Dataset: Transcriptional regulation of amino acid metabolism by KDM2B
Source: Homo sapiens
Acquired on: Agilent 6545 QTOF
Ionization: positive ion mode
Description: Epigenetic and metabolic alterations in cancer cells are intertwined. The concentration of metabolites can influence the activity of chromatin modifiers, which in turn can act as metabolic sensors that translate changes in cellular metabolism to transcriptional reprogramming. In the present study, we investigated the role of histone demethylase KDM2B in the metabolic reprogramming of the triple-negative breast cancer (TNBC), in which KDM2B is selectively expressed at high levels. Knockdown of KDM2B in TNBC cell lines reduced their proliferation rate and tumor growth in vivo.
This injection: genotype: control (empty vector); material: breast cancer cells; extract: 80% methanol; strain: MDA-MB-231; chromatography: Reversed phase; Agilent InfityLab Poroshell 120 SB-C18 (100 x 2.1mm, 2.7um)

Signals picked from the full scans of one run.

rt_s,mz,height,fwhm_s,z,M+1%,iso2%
204,151.0961,1.2e6,4,-,-,-
204,104.9635,6.7e5,183,-,-,-
204,168.1225,6.5e5,4,-,-,-
204,196.1538,5.1e5,4,-,-,-
204,161.9812,3.0e5,21,-,-,-
204,85.0652,2.5e5,3,-,-,-
204,388.1758,1.7e5,4,2,34,-
205,209.9816,2.3e5,82,-,-,-
205,310.1389,1.2e6,4,1,13,2
205,215.0479,6.1e5,5,1,7,-
205,278.1160,2.0e5,4,-,-,-
206,202.0708,5.1e5,5,1,8,-
206,247.1281,2.6e5,5,-,-,-
206,156.0653,2.6e5,5,-,-,-
208,240.0931,4.4e5,4,2,23,-
208,479.1808,3.8e5,4,1,22,-
208,188.1278,2.7e5,6,-,-,-
208,194.1172,5.5e5,28,-,-,-
209,297.1075,6.8e5,4,1,13,-
209,253.1174,4.3e5,4,1,14,-
211,464.0802,5.6e5,5,1,14,-
212,251.0691,2.4e5,5,-,-,-
213,162.0580,1.2e6,4,-,-,-
213,180.0684,8.2e5,4,-,-,-
213,314.0900,3.8e5,4,2,21,-
213,204.1228,1.0e6,6,1,9,-
213,310.1752,1.9e5,13,-,-,-
214,217.1541,6.1e5,4,-,-,-
214,318.1654,2.4e5,4,1,16,-
215,209.0916,1.5e6,4,1,11,-
215,311.1227,6.2e5,4,1,15,-
215,205.0151,3.5e5,4,-,-,-
215,128.1068,3.4e5,30,-,-,-
215,220.1709,2.9e5,4,-,-,-
215,192.1201,2.4e5,5,-,-,-
215,189.0430,2.1e5,5,-,-,-
215,509.1553,2.0e5,4,1,23,-
215,224.1276,1.5e5,44,-,-,-
216,394.1271,8.8e5,4,1,17,4
216,236.0338,3.3e5,5,-,-,-
216,252.1606,2.3e5,4,-,-,-
218,104.1072,4.5e5,70,-,-,-
218,242.1019,1.7e5,4,-,-,-
218,114.0662,2.9e5,22,-,-,-
219,332.1444,1.6e5,5,1,12,-
220,380.1108,1.1e6,4,1,13,3
220,372.2110,6.8e5,4,2,38,-
220,294.1439,6.3e5,4,1,15,-
221,160.0756,1.0e6,4,-,-,-
221,278.1160,5.6e5,4,-,-,-
221,169.0604,4.5e5,4,-,-,-
221,322.1864,1.9e5,4,1,14,-
221,122.0964,1.1e6,59,-,-,-
221,215.0480,9.2e5,5,-,-,-
221,401.2130,2.9e5,4,1,18,-
222,367.1496,1.7e5,4,1,21,-
224,267.1336,4.1e5,3,-,-,-
224,419.1218,1.8e5,4,1,20,-
224,235.1686,1.6e5,10,-,-,-
224,281.1126,9.6e5,4,1,15,1
224,295.0948,2.9e5,4,1,14,-
226,267.0969,1.3e6,4,-,-,-
226,360.1391,2.7e5,4,1,17,-
226,378.1328,1.8e5,4,1,13,-
227,260.1600,7.3e5,4,1,11,11
229,380.1108,6.7e5,4,1,16,4
230,166.9843,2.9e5,63,-,-,-
233,371.1915,2.6e5,5,1,15,-
233,483.1202,1.6e5,4,1,22,-
234,185.9735,2.2e5,43,-,-,-
234,248.1484,1.9e5,4,-,-,-
234,204.1226,1.1e6,5,-,-,-
234,149.0119,7.9e5,42,-,-,-
235,235.1106,5.1e5,4,1,14,-
236,127.0388,4.5e5,24,-,-,-
236,158.0960,1.8e5,40,-,-,-
236,86.0605,3.8e5,107,-,-,-
236,215.1386,2.5e5,16,-,-,-
237,211.1437,4.3e5,7,-,-,-
237,97.7310,3.8e5,3,-,-,-
238,91.0546,1.4e6,5,1,6,-
238,297.0290,1.4e6,5,1,13,-
238,93.0702,1.1e6,4,-,-,-
238,109.0649,7.0e5,5,-,-,-
238,219.1332,2.6e5,3,-,-,-
238,205.9873,2.2e5,293,-,-,-
238,247.6334,2.1e5,4,-,-,-
238,353.1460,2.1e5,3,-,-,-
238,283.0134,2.0e5,4,-,-,-
238,385.0833,1.9e5,4,-,-,-
238,415.1169,1.7e5,5,-,-,-
238,176.0930,1.6e5,80,-,-,-
238,673.0786,1.6e5,4,-,-,-
239,237.0865,1.3e6,3,-,-,-
239,94.0416,1.2e6,5,-,-,-
239,266.0104,9.0e5,5,1,12,-
239,430.0814,6.1e5,5,1,40,-
239,549.1550,5.9e5,3,1,36,-
239,714.2341,4.2e5,3,1,63,-
239,105.0701,3.5e5,5,-,-,-
